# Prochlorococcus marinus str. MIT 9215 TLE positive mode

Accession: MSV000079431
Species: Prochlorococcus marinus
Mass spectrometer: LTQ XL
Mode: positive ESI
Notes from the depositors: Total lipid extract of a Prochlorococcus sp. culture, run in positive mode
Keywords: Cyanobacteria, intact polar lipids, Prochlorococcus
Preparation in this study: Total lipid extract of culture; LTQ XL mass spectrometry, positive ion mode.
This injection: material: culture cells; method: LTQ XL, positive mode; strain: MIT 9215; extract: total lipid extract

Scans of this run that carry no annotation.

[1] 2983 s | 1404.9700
892.6050 27
1208.0198 27
1266.4092 27
1267.3811 29
1321.7970 53
1334.6111 31
1346.5710 100
1354.1508 29
1356.4054 50
1357.7200 40
1367.7471 32
1370.7264 84
1371.6362 36
1373.8373 31
1380.6494 75
1381.2510 39
1385.0167 35
1386.4677 37

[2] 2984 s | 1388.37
1157.8358 27
1213.1245 33
1293.9196 63
1296.9191 36
1310.1865 26
1344.2836 29
1349.2244 35
1350.2423 31
1355.7173 32
1357.1416 42
1358.5979 72
1359.6438 38
1362.8580 29
1364.1633 45
1365.3054 26
1366.6223 32
1367.5439 100
1368.6316 54

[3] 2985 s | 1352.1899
813.0786 27
1085.2520 29
1109.8892 52
1123.4889 27
1242.1628 32
1259.4731 40
1276.7317 87
1281.6353 30
1287.6775 37
1288.4825 31
1300.7098 39
1304.3403 36
1312.3782 69
1318.3040 32
1321.3569 30
1328.6316 33
1330.8380 77
1332.6931 100

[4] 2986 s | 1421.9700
865.9816 4
866.9291 7
966.0358 13
978.0803 25
1035.7477 4
1078.1362 27
1079.1560 6
1090.0220 44
1177.9883 18
1189.9719 76
1191.1255 26
1289.9062 100
1291.0342 22

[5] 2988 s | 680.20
484.8840 16
542.7873 74
543.7677 27
544.7418 34
552.7338 22
562.9178 22
564.8616 23
610.6689 100
611.8039 27
612.7568 52
618.8685 19
620.6562 33
632.8845 35
633.8297 31
656.6029 19
661.2880 49
662.4041 41
663.3054 39

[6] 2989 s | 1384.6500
993.2003 19
1137.2792 20
1165.1841 17
1316.1758 18
1324.7367 82
1327.1281 20
1337.3674 27
1339.6007 100
1344.2201 33
1347.6682 37
1349.1196 23
1351.6941 31
1352.8015 16
1357.1792 15
1359.0803 18
1364.1907 23
1364.8870 34
1367.4613 25

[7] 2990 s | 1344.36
1044.2466 18
1145.3898 27
1180.7534 18
1201.4375 18
1252.8516 21
1265.0601 26
1274.6832 36
1290.3445 100
1294.4811 54
1297.3982 32
1298.8174 27
1308.1804 16
1311.8815 23
1320.4780 15
1324.8542 41
1326.2806 22
1328.8243 16
1335.1108 27

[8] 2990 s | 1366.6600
1106.9844 33
1194.0194 37
1239.8306 36
1249.8257 41
1279.9868 92
1292.5518 37
1309.4631 54
1322.7034 36
1329.5137 46
1334.1931 36
1336.6667 49
1337.8136 100
1338.6904 47
1340.7354 59
1342.8765 48
1345.2736 33
1348.1072 34
1356.9662 36

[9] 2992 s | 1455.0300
1330.6047 87
1331.9777 55
1353.0535 73
1385.0586 75
1386.8599 63
1392.2742 57
1418.1974 83
1420.6094 69
1425.3768 61
1426.7963 67
1428.0870 66
1429.6108 66
1430.6339 100
1431.8733 55
1434.0024 79
1434.9214 67
1437.8315 86
1441.3361 80

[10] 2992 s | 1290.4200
976.6577 26
996.5110 22
1006.4628 24
1164.0461 44
1196.4109 37
1206.4390 21
1208.9200 34
1231.6090 35
1237.5356 48
1252.3218 34
1255.4681 57
1258.4880 33
1259.6199 43
1260.8225 23
1265.9648 53
1268.3260 23
1269.7235 100
1270.8901 45

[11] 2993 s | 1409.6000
1198.6270 45
1306.0585 31
1308.0483 32
1313.1000 35
1324.9226 34
1327.7832 40
1348.8032 73
1358.8151 74
1366.0640 49
1369.2130 85
1378.7151 51
1380.6279 36
1382.6761 42
1383.7462 45
1386.3956 64
1388.1534 100
1388.9615 34
1390.4590 46

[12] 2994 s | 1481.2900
797.1033 81
1212.1388 19
1225.4573 61
1272.9131 20
1274.5815 28
1343.9884 21
1348.0627 21
1398.6904 24
1404.6605 100
1411.1816 24
1421.8052 18
1430.8986 22
1433.1566 22
1444.2162 45
1447.4833 22
1450.0646 43
1452.6025 25
1461.4742 36

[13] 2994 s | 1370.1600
812.6885 31
1228.5024 100
1290.6490 49
1293.7094 40
1301.3153 47
1303.9783 85
1304.6887 67
1322.0227 44
1323.8425 44
1325.4905 35
1333.8264 79
1334.7344 31
1335.6912 59
1336.9907 56
1338.8135 36
1343.3267 29
1350.4775 43
1351.3306 69

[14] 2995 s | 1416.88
963.4658 23
1154.9415 22
1184.5540 22
1292.1366 22
1334.5449 32
1346.3700 27
1347.0968 32
1359.5973 42
1361.5828 25
1362.7848 30
1370.4938 36
1371.4083 32
1377.2532 100
1378.1731 35
1381.7793 63
1387.0431 65
1390.7173 74
1394.2498 40

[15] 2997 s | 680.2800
496.7009 16
542.7664 54
543.8133 22
544.8523 22
552.8638 20
562.7703 33
564.7278 16
610.7136 100
611.7722 32
612.8521 51
620.7627 28
621.9042 20
622.9879 39
632.7945 30
634.9913 21
661.5604 30
662.4211 25
663.4107 28

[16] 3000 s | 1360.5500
1140.7438 35
1198.9326 35
1262.4321 55
1263.6782 42
1266.1030 36
1272.8409 42
1277.6689 37
1292.5985 47
1308.5424 35
1314.5542 43
1321.4612 100
1322.3865 49
1326.2449 51
1327.9141 40
1328.7610 42
1330.0607 37
1337.6208 99
1340.5955 81

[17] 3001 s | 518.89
281.0703 100
298.8781 10
502.9855 52

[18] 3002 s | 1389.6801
1093.7471 16
1137.6008 16
1268.9615 21
1294.2375 30
1301.6277 20
1302.7051 24
1306.9880 18
1310.5713 20
1317.7592 20
1322.8613 20
1325.3601 29
1342.7434 21
1343.6312 25
1350.6340 17
1351.7415 42
1356.1140 100
1360.2932 22
1371.1255 27

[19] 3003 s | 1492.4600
603.0872 30
666.0978 28
1092.0181 21
1200.7795 40
1211.7212 100
1266.8096 32
1343.5707 20
1385.0319 28
1410.2678 35
1419.7317 20
1454.6810 31
1457.9259 24
1463.3444 56
1464.8353 74
1465.5643 50
1468.3873 19
1471.7178 28
1473.8153 28

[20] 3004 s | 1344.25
1118.9857 23
1262.6381 23
1267.3850 33
1269.8513 26
1275.3945 37
1277.2690 29
1285.0125 24
1287.2620 27
1297.4680 24
1302.3713 39
1308.2758 38
1311.3562 33
1314.6650 100
1318.8425 39
1320.4531 51
1324.2107 36
1325.0861 23
1333.5527 41

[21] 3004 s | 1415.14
1261.3369 29
1262.2937 37
1294.4163 24
1299.7063 26
1308.1907 40
1314.6274 33
1332.7517 38
1355.5952 36
1369.8879 28
1371.1791 37
1378.1433 27
1388.7975 40
1389.8807 100
1391.3868 38
1392.9918 43
1394.4098 41
1395.5972 42
1396.6156 37

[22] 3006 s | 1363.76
950.3213 38
955.7444 35
1087.6461 36
1207.3967 36
1210.8414 49
1219.6858 55
1261.1121 44
1292.0325 42
1307.4313 47
1318.0468 46
1320.1271 73
1324.0619 60
1327.1050 76
1336.7311 89
1342.3684 71
1343.8813 62
1344.8054 100
1350.1613 80

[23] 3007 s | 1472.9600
587.0482 14
984.0094 14
1249.4751 13
1297.7675 14
1310.5730 100
1355.6385 24
1394.0872 23
1405.2172 75
1422.7877 23
1433.9000 33
1435.3885 21
1441.0642 37
1442.2323 24
1443.5887 34
1447.1810 99
1449.2081 64
1450.7397 21
1452.8165 25

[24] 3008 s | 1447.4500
1000.9542 9
1192.6633 10
1316.0208 12
1326.4127 17
1381.9375 8
1387.0016 15
1407.4828 17
1408.5972 16
1416.3334 100
1419.3689 11
1420.2611 9
1424.0372 13
1425.4723 17
1426.1548 14
1427.1266 22
1427.8148 9
1429.2095 16
1430.6779 10

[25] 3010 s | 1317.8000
1141.7296 62
1161.0281 69
1203.7850 60
1225.6653 53
1231.6562 90
1236.0867 73
1253.0513 100
1261.1013 70
1272.9210 63
1273.6781 46
1275.7378 94
1279.1835 50
1280.6628 75
1286.0107 63
1288.2131 88
1297.8099 55
1298.4587 62
1300.1997 59

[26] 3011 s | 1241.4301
1025.9695 22
1104.4331 41
1139.1045 26
1155.6925 22
1191.0564 35
1192.0261 21
1192.7250 42
1194.9147 35
1198.0096 95
1199.2205 65
1202.9634 30
1206.6971 77
1209.9159 38
1211.4001 27
1214.4137 29
1218.4841 21
1222.4858 100
1223.3984 82

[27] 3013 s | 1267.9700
1117.0938 35
1185.6396 31
1196.0950 36
1198.3938 53
1208.6040 38
1214.7386 25
1221.7350 26
1232.5536 100
1239.9337 78
1241.3142 71
1242.4292 24
1245.1125 23
1247.1178 38
1248.0549 56
1249.1143 27
1250.2944 28
1256.0498 25
1257.9984 33

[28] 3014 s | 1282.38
1098.8848 25
1137.2529 35
1175.4908 56
1178.5754 42
1224.8843 73
1235.4038 28
1236.4298 22
1241.6731 35
1243.6934 70
1251.1499 27
1254.0090 23
1254.7588 67
1257.7930 100
1263.4479 72
1264.5022 33
1265.6639 49
1269.6128 29
1271.6736 22

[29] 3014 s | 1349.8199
613.2849 15
945.5059 18
1134.2969 18
1260.3701 15
1279.5723 27
1280.9093 67
1283.7297 100
1284.7185 18
1309.3833 20
1313.8545 20
1314.6561 19
1322.5955 31
1324.6125 22
1325.6536 26
1326.5929 18
1327.3284 19
1340.2992 18
1341.4237 22

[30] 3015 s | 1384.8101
741.2654 15
1202.2375 17
1247.6472 18
1281.6667 21
1282.5474 18
1298.2407 23
1321.8912 21
1334.8274 20
1339.9111 26
1342.6079 44
1347.2908 41
1348.7126 32
1354.6763 51
1358.7471 100
1359.9401 17
1364.6885 17
1365.8335 19
1367.3037 48

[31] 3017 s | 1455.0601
1114.2532 35
1153.3164 30
1223.6875 32
1241.4948 65
1256.1702 37
1315.4211 74
1353.5349 37
1354.6409 35
1369.5360 42
1399.1504 31
1401.7317 34
1410.7166 56
1412.6465 59
1417.4562 40
1419.5563 49
1420.3860 100
1421.5110 44
1424.8351 30

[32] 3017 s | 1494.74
1095.3796 12
1291.8589 9
1296.9994 16
1340.2253 19
1346.1843 11
1348.7360 10
1377.5718 13
1392.1970 15
1417.6002 14
1437.4636 10
1449.2069 13
1452.4518 13
1455.5475 16
1459.1289 9
1459.7811 100
1464.0116 14
1465.8969 14
1474.2675 9

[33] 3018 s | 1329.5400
640.6427 26
1107.3409 36
1121.1118 25
1125.0688 23
1172.4993 26
1194.3199 23
1212.5593 35
1214.1602 21
1239.2515 42
1287.7413 53
1289.7135 53
1294.6531 27
1296.1118 28
1297.9807 21
1309.9681 100
1311.3523 28
1312.1592 25
1320.5781 33

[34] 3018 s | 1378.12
1238.4861 43
1250.9307 71
1267.2268 45
1296.3027 43
1308.4736 52
1313.9012 54
1320.4426 46
1325.5820 61
1332.5397 92
1335.4487 51
1338.1417 58
1340.0984 59
1347.1736 100
1352.2764 46
1358.0957 71
1358.7155 49
1360.2052 64
1363.3481 55

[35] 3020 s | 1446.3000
1222.5255 19
1256.3246 19
1257.2566 22
1320.9884 25
1330.5215 38
1354.2441 20
1396.0472 34
1400.0687 55
1409.4735 18
1412.2941 19
1414.2294 27
1416.0293 100
1418.9987 49
1423.6608 46
1424.6794 40
1425.7754 41
1426.6979 47
1428.6553 28

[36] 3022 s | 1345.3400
1106.0916 36
1234.4196 39
1251.2920 35
1252.3716 35
1268.6576 75
1276.2271 54
1278.9991 60
1287.9623 32
1289.8433 44
1299.4023 73
1301.7588 74
1313.4478 67
1315.6089 64
1316.6552 79
1318.3340 82
1322.8882 100
1325.9082 51
1327.4683 62

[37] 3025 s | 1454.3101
1038.8119 36
1276.4768 34
1279.3363 28
1308.5308 65
1322.7880 30
1328.5188 53
1394.3373 21
1398.2748 68
1407.2498 36
1414.8497 27
1417.6985 43
1418.8864 38
1421.3824 100
1426.4753 23
1429.4934 30
1430.6830 28
1435.5001 36
1439.0488 25

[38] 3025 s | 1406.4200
945.6022 29
1181.0190 50
1268.2869 36
1320.7009 66
1324.6134 30
1342.7644 100
1346.9524 26
1359.8545 29
1362.6410 39
1367.6560 38
1369.0663 70
1375.5171 31
1377.6047 38
1379.2432 26
1381.2070 37
1386.6661 27
1387.4167 56
1389.1166 47

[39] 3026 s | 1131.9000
994.3870 100
996.3512 99
1062.3807 78
1079.5879 99
1084.5115 63
1086.6504 66
1093.1318 51
1094.5566 71
1096.6942 50
1098.7595 56
1102.0854 73
1108.1486 90
1109.3457 54
1110.5464 48
1111.3951 50
1112.5640 76
1113.5393 56
1116.0077 68

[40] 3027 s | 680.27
542.8129 69
543.8015 28
544.8016 37
552.7922 22
562.7924 29
564.7859 25
594.7318 22
610.6835 100
611.8256 43
612.7951 60
620.6216 21
621.9025 23
622.9119 25
632.8611 35
660.8869 25
661.5414 19
662.3268 34
663.5103 44

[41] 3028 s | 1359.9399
1205.3130 26
1247.3909 23
1282.4282 20
1287.9862 55
1300.6143 100
1302.1470 85
1319.7858 32
1323.6216 27
1325.2441 19
1326.9635 68
1327.5885 70
1328.7401 27
1330.1746 38
1335.6437 19
1338.5380 22
1339.6599 35
1340.9166 23
1341.8521 40

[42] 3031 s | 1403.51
1263.9526 22
1266.7637 21
1294.1097 22
1301.1383 42
1324.7963 44
1342.6581 24
1349.9689 25
1352.8669 100
1362.5345 22
1363.4465 24
1366.3976 25
1367.1487 29
1372.0118 87
1374.5535 42
1376.5825 28
1378.8264 36
1380.6504 96
1386.8931 23

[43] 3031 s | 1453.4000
1296.0798 31
1356.1030 55
1366.3345 20
1383.5443 17
1395.0502 55
1396.5763 17
1399.1011 66
1405.4696 19
1406.8569 31
1411.6747 35
1413.7450 20
1414.5771 14
1421.3873 15
1428.3193 19
1429.0503 100
1432.3993 20
1433.5072 17
1434.4995 21

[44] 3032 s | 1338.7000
1201.0260 21
1259.5758 18
1260.4756 17
1271.1180 27
1288.6112 19
1291.4780 25
1296.9113 33
1300.2079 22
1304.5270 100
1309.0822 23
1310.2083 27
1311.8641 26
1317.2764 30
1318.2072 28
1318.9778 22
1322.0718 23
1323.6975 18
1324.7108 17

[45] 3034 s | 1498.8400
1101.5781 7
1308.6000 9
1311.0653 12
1332.7537 7
1394.3699 12
1436.4913 10
1438.8322 11
1451.0105 51
1452.9994 11
1458.4884 53
1459.3859 49
1461.9918 9
1466.7389 100
1472.0116 27
1473.1285 23
1474.6693 13
1475.6996 37
1480.1780 19

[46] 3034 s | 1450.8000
1081.1855 17
1252.2721 43
1328.4860 22
1344.5665 23
1352.8945 21
1372.9458 16
1379.9590 24
1393.4897 13
1398.2207 14
1403.6774 35
1404.6903 32
1409.1490 43
1412.2760 41
1414.5138 16
1420.7108 34
1422.3990 100
1427.7430 18
1432.0529 19

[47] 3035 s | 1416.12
1277.1616 15
1311.8641 32
1332.5416 29
1347.3254 17
1348.3323 61
1353.4972 23
1355.1091 19
1359.0681 19
1367.5581 25
1374.2554 47
1378.6097 22
1381.3748 51
1382.5593 30
1385.8240 30
1386.7252 35
1387.9996 54
1393.5521 100
1399.3116 22

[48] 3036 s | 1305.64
1168.1802 28
1212.5771 28
1236.9697 38
1245.7355 27
1253.5549 45
1262.7705 40
1267.9137 41
1269.9138 71
1274.0464 66
1275.5162 47
1276.8943 47
1280.3534 37
1281.0276 100
1282.4485 74
1283.3757 35
1284.1254 47
1286.8484 29
1287.7546 54

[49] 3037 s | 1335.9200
817.1360 36
1165.1040 33
1216.2188 39
1225.8961 34
1263.0173 63
1265.3474 40
1271.9480 41
1273.7632 47
1274.7477 41
1285.3074 100
1296.6501 32
1299.7373 48
1300.4780 32
1303.2747 35
1312.4794 46
1315.4271 29
1317.4043 72
1322.8049 34

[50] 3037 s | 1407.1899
594.0690 15
682.3607 15
1227.4126 14
1315.9496 15
1336.1746 16
1359.5433 39
1366.8005 69
1370.1227 47
1371.7751 73
1375.2975 17
1379.8391 88
1381.3745 16
1382.9208 35
1383.8488 14
1385.1517 100
1386.3075 19
1390.3009 22
1391.1632 14

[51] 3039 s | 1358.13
754.9075 19
1067.0758 20
1220.6033 20
1281.2131 35
1281.8486 33
1284.4330 23
1287.8070 22
1295.5305 42
1299.0629 25
1302.1434 21
1310.5699 32
1311.8346 67
1322.4352 22
1324.0935 28
1324.8677 25
1331.3705 56
1335.1477 100
1335.9746 57

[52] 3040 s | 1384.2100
1231.7456 18
1276.2051 17
1282.2009 22
1305.8943 23
1308.1119 22
1315.4545 20
1326.5856 40
1345.6281 68
1346.8083 100
1348.0654 19
1350.2664 41
1356.4802 28
1358.8025 37
1359.4937 55
1362.3149 55
1363.4943 62
1365.1241 27
1366.0388 17

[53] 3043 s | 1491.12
1110.7065 27
1153.2590 26
1237.5809 13
1325.0146 11
1328.1517 18
1385.4089 31
1405.6934 12
1413.6569 14
1424.9596 11
1427.3530 33
1432.5142 14
1439.9813 12
1442.4237 19
1457.6283 100
1460.6479 14
1462.2024 85
1464.1786 59
1471.7704 11

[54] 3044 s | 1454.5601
1292.2134 12
1366.7001 14
1381.8114 17
1383.3257 16
1387.7061 12
1393.5104 14
1403.6525 65
1406.7866 15
1409.6183 42
1421.0411 12
1425.3256 12
1427.4597 10
1429.0591 100
1429.6863 28
1430.7554 28
1433.8202 15
1435.0375 21
1439.9906 23

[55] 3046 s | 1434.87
1114.6178 33
1178.0483 82
1233.9475 29
1268.3691 28
1325.1489 34
1340.2737 34
1355.8893 50
1371.5587 30
1381.4275 65
1393.7245 64
1400.6346 29
1401.7321 45
1403.3296 34
1406.5607 50
1407.5175 100
1409.0748 33
1412.8049 70
1413.6378 35

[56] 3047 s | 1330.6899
1252.5144 56
1281.6575 40
1283.4692 63
1284.3065 45
1290.7858 35
1291.4980 46
1294.1597 50
1295.0416 46
1296.4049 69
1297.9951 98
1299.1488 38
1301.3545 75
1308.7306 41
1309.6019 60
1310.6582 73
1311.5364 100
1312.4346 35
1313.5739 52

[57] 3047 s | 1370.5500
1035.7488 29
1234.3463 38
1264.1431 33
1269.2773 32
1271.4673 29
1285.9014 32
1289.0645 33
1292.9459 45
1302.2620 33
1336.9647 37
1338.9998 100
1341.9049 32
1343.5533 79
1344.6355 54
1345.5823 83
1350.1833 42
1351.2607 66
1353.6995 28

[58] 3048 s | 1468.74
1163.7217 32
1343.9563 31
1361.2137 43
1386.7997 34
1392.3340 71
1393.1405 32
1399.5338 55
1402.9008 43
1410.2405 41
1415.8762 34
1421.9594 73
1423.2637 58
1438.1722 79
1447.8517 100
1449.9637 54
1452.2040 63
1455.1212 44
1458.0157 57

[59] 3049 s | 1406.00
846.1022 18
1178.7380 16
1290.9423 16
1306.4348 22
1313.7249 26
1322.1414 18
1331.7432 16
1338.4674 38
1347.1443 19
1356.3445 19
1362.1741 20
1369.0273 100
1369.7803 24
1374.3497 21
1380.5579 29
1384.0312 57
1385.4657 56
1386.5222 32

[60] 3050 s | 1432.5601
1050.5679 8
1094.4552 5
1096.8052 5
1188.8956 9
1306.8073 5
1318.8376 5
1330.2867 8
1338.0510 10
1351.9104 5
1366.4055 7
1381.3977 8
1401.9091 23
1405.2773 100
1407.1577 47
1408.2971 6
1410.2896 7
1411.2295 10
1415.2395 8

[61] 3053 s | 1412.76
1344.6570 48
1357.3705 41
1358.7811 46
1361.6223 50
1365.1788 27
1366.9491 32
1373.4905 100
1374.1929 49
1375.4124 28
1376.3588 36
1377.3347 31
1381.1704 40
1384.7904 89
1387.5004 43
1390.3051 31
1391.4154 31
1393.2131 35
1401.4047 41

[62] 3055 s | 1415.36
750.1218 19
977.6965 23
1235.1617 20
1334.7429 18
1344.4119 32
1348.5599 15
1365.7201 14
1367.5896 25
1373.9221 21
1381.0200 100
1383.5122 36
1386.0953 18
1386.8430 53
1387.7954 31
1392.7902 58
1396.1730 30
1400.9447 15
1406.5925 16

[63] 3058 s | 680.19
542.6583 88
543.7220 24
544.7549 52
552.8663 32
562.8498 41
564.8154 38
594.8072 35
606.7947 38
610.8035 100
611.7453 77
612.7098 66
620.7752 38
622.8181 34
632.7831 62
633.6967 43
660.8491 23
661.5869 43
669.7932 41

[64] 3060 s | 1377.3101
1204.7058 14
1243.4409 20
1248.0908 22
1278.3937 17
1297.2207 16
1301.2501 24
1308.2178 43
1309.6387 14
1328.9512 22
1332.7263 85
1343.5269 32
1344.3083 20
1344.9399 21
1346.7336 29
1351.1461 56
1353.8195 100
1356.2910 31
1358.0671 28

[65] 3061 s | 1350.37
1240.2251 82
1244.3503 23
1267.7141 23
1284.6936 47
1295.1757 31
1297.7681 23
1300.7649 63
1302.3971 76
1312.3562 41
1313.6823 26
1320.0540 54
1321.3383 32
1322.2141 100
1325.7784 43
1326.7681 81
1329.1848 25
1331.6714 26
1332.8204 66

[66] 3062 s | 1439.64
1027.6389 18
1249.3579 20
1260.8541 16
1308.1260 20
1312.0226 22
1317.6643 23
1334.1479 17
1343.4478 16
1347.0757 14
1383.5227 17
1391.0806 14
1393.9282 14
1407.8712 37
1409.5206 16
1410.8438 60
1416.3604 100
1417.6068 53
1420.5122 28

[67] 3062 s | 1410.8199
1060.8798 83
1115.0096 36
1173.7299 100
1189.1697 38
1255.1272 35
1311.7791 61
1351.2133 58
1362.1859 43
1363.0399 47
1367.2856 81
1374.5939 70
1377.5182 45
1378.9268 86
1382.0276 41
1385.1190 98
1387.4186 82
1388.3600 87
1393.2723 35

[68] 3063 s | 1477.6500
858.9430 12
1057.0612 14
1101.4990 69
1359.1600 13
1368.3704 10
1417.3502 12
1419.6927 18
1423.4232 80
1432.0704 16
1435.4222 14
1437.2618 100
1444.2804 14
1445.9795 97
1448.7006 60
1452.2294 18
1454.2615 20
1456.5988 58
1461.1481 15

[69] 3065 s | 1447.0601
1112.9119 16
1223.4812 16
1278.1866 19
1340.8070 18
1361.8285 21
1362.8168 18
1374.6008 29
1394.6074 100
1397.3386 30
1409.5281 24
1412.6547 21
1415.3966 14
1418.2179 15
1421.6892 14
1422.7322 22
1427.2318 41
1428.3895 20
1429.6715 16

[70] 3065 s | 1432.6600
1250.0557 59
1293.8541 43
1314.9009 50
1336.0083 44
1366.3979 42
1368.3051 41
1369.0674 41
1382.8171 84
1383.7091 45
1384.7068 99
1386.6067 100
1391.6752 46
1394.5143 44
1398.6151 42
1410.5116 98
1412.8849 47
1414.7916 42
1419.1954 79

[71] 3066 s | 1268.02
1018.5383 38
1103.6986 32
1130.5170 33
1164.5232 33
1176.9648 36
1184.6355 33
1201.8574 31
1208.4906 53
1209.4001 72
1220.3979 45
1221.5243 66
1229.1880 42
1234.7001 100
1235.8014 94
1243.2108 50
1244.1216 72
1248.7268 50
1249.6174 73

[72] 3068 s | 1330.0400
1021.4143 40
1039.2058 49
1194.6521 47
1216.9434 35
1232.2397 63
1235.9303 43
1262.5790 35
1267.3948 54
1277.9808 41
1281.3096 77
1282.2971 55
1294.8132 90
1295.6655 54
1298.1846 59
1307.8401 36
1310.1084 86
1311.7410 100
1313.3130 45

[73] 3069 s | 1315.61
798.8330 6
1095.5288 6
1185.1919 12
1189.9114 9
1196.1943 8
1214.3888 8
1217.0897 14
1242.5491 8
1256.7776 7
1258.5770 9
1263.7192 12
1273.5092 8
1278.0864 9
1282.8611 22
1288.8970 17
1291.1464 100
1294.1757 9
1296.5946 9

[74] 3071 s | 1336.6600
642.7553 30
668.9075 32
1057.2435 21
1200.6919 27
1211.7546 18
1238.8857 23
1259.4895 18
1264.4114 17
1269.0359 26
1275.4817 18
1280.7383 24
1291.8344 19
1298.2454 28
1302.0341 21
1308.4655 100
1315.3884 23
1317.0781 49
1318.9683 19
